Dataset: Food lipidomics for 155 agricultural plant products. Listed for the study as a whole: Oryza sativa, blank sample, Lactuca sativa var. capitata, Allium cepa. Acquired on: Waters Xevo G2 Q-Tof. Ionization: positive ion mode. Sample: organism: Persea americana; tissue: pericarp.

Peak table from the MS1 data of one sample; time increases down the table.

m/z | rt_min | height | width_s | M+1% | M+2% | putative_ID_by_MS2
656.5985 | 7.91 | 7.9e3 | 8 | 55 | - |
856.7380 | 7.91 | 7.0e3 | 8 | 53 | - |
918.8064 | 7.91 | 6.0e3 | 20 | 71 | - |
844.7376 | 7.95 | 4.3e5 | 10 | 57 | 18 | TG 50:4, C53H94O6 [M+NH4]+
885.7660 | 7.95 | 2.5e4 | 10 | 83 | - | C55H101N2O6+
849.6946 | 7.95 | 1.2e4 | 10 | - | - |
922.7506 | 7.95 | 9.0e3 | 10 | 36 | - |
858.7546 | 7.95 | 5.3e3 | 10 | - | - |
845.6330 | 7.95 | 3.1e3 | 10 | - | - |
865.6767 | 7.95 | 3.1e3 | 12 | 57 | - |
880.7171 | 7.99 | 9.7e4 | 8 | 63 | 26 |
766.6488 | 8.02 | 1.8e5 | 8 | 62 | - |
644.5964 | 8.02 | 2.7e4 | 10 | - | - |
857.5224 | 8.02 | 1.1e4 | 8 | - | - |
855.5190 | 8.02 | 9.8e3 | 8 | - | - |
870.7528 | 8.05 | 5.9e5 | 10 | 59 | 19 | TG 52:5, C55H96O6 [M+NH4]+
911.7793 | 8.05 | 3.2e4 | 10 | 84 | - | C57H103N2O6+
875.7095 | 8.05 | 1.4e4 | 10 | 55 | - |
884.7691 | 8.05 | 4.3e3 | 14 | - | - |
806.7221 | 8.09 | 4.0e3 | 12 | - | - |
794.7205 | 8.12 | 8.8e3 | 10 | 48 | - |
896.7679 | 8.15 | 3.8e5 | 8 | 63 | 22 | TG 54:6, C57H98O6 [M+NH4]+
937.7952 | 8.15 | 1.9e4 | 8 | - | - |
832.7381 | 8.15 | 1.3e4 | 10 | 63 | 38 |
901.7452 | 8.15 | 3.2e3 | 14 | - | - |
820.7355 | 8.19 | 5.6e5 | 8 | 55 | 18 | TG 48:2, C51H94O6 [M+NH4]+
861.7631 | 8.19 | 3.2e4 | 8 | 78 | 26 |
858.7512 | 8.23 | 1.5e4 | 10 | 56 | - |
852.7903 | 8.23 | 8.0e3 | 10 | - | - |
846.7507 | 8.26 | 2.0e6 | 10 | 56 | 17 | TG 50:3, C53H96O6 [M+NH4]+
887.7764 | 8.26 | 7.6e4 | 10 | 70 | 25 |
847.1180 | 8.26 | 6.6e4 | 6 | - | - |
658.6096 | 8.26 | 2.6e4 | 8 | 50 | 10 | C43H80NO3+
847.6374 | 8.26 | 1.9e4 | 13 | - | - |
851.7057 | 8.26 | 7.9e3 | 8 | - | - |
962.8242 | 8.26 | 3.0e3 | 13 | - | - |
847.0673 | 8.29 | 1.2e4 | 8 | - | - |
684.6257 | 8.29 | 4.4e3 | 8 | - | - |
976.8533 | 8.29 | 2.8e3 | 10 | - | - |
872.5249 | 8.33 | 3.6e3 | 13 | - | - |
